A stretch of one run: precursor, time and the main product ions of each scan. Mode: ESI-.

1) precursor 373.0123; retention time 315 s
59.014	999
126.998	54
141.021	96

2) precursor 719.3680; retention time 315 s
141.011	109
223.022	73
246.978	146
305.016	73
306.016	73
306.030	73
307.019	182
328.986	999
389.034	182
410.983	997

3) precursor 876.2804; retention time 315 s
223.024	250
305.028	250
328.968	500
387.027	250
409.683	250
410.978	749
410.992	250
630.962	999
712.966	749
794.958	500

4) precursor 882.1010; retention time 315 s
305.028	494
387.025	877
388.026	705
390.027	653
469.025	533
471.027	999
472.040	904
552.027	492
553.041	463
554.036	626

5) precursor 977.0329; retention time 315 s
141.018	154
223.016	154
305.018	390
387.016	730
388.029	205
469.028	896
470.042	154
551.024	999
633.050	979
715.035	830

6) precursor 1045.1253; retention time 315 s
469.022	320
551.037	496
553.038	594
633.043	337
634.026	297
635.031	378
715.023	371
716.038	411
717.046	999
799.044	330

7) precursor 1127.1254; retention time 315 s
633.032	372
634.040	295
635.031	465
716.034	280
717.042	372
797.036	290
798.032	397
799.040	999
881.033	353
963.057	294

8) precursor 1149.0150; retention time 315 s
656.994	74
738.993	249
820.999	609
822.006	48
902.989	803
904.011	60
985.001	999
986.003	62
1067.012	226
1149.000	55

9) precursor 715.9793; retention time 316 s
141.016	642
142.021	112
223.018	424
224.022	173
305.021	999
306.025	607
387.025	396
388.026	495
469.031	43
470.033	78

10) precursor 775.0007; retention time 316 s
141.016	430
142.019	122
223.022	490
224.026	193
305.021	999
306.025	650
364.976	69
387.022	552
388.029	419
470.039	84

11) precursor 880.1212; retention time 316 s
223.018	128
305.021	478
306.028	200
387.025	999
388.026	825
469.025	569
470.030	667
551.027	383
552.034	639
634.037	265

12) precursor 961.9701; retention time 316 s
305.023	394
387.027	627
388.026	327
469.028	939
470.030	764
551.027	695
552.034	751
633.032	608
634.037	999
716.042	411

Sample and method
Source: Homo sapiens
Instrument: ABI Sciex 6600 TripleTOF
Preparation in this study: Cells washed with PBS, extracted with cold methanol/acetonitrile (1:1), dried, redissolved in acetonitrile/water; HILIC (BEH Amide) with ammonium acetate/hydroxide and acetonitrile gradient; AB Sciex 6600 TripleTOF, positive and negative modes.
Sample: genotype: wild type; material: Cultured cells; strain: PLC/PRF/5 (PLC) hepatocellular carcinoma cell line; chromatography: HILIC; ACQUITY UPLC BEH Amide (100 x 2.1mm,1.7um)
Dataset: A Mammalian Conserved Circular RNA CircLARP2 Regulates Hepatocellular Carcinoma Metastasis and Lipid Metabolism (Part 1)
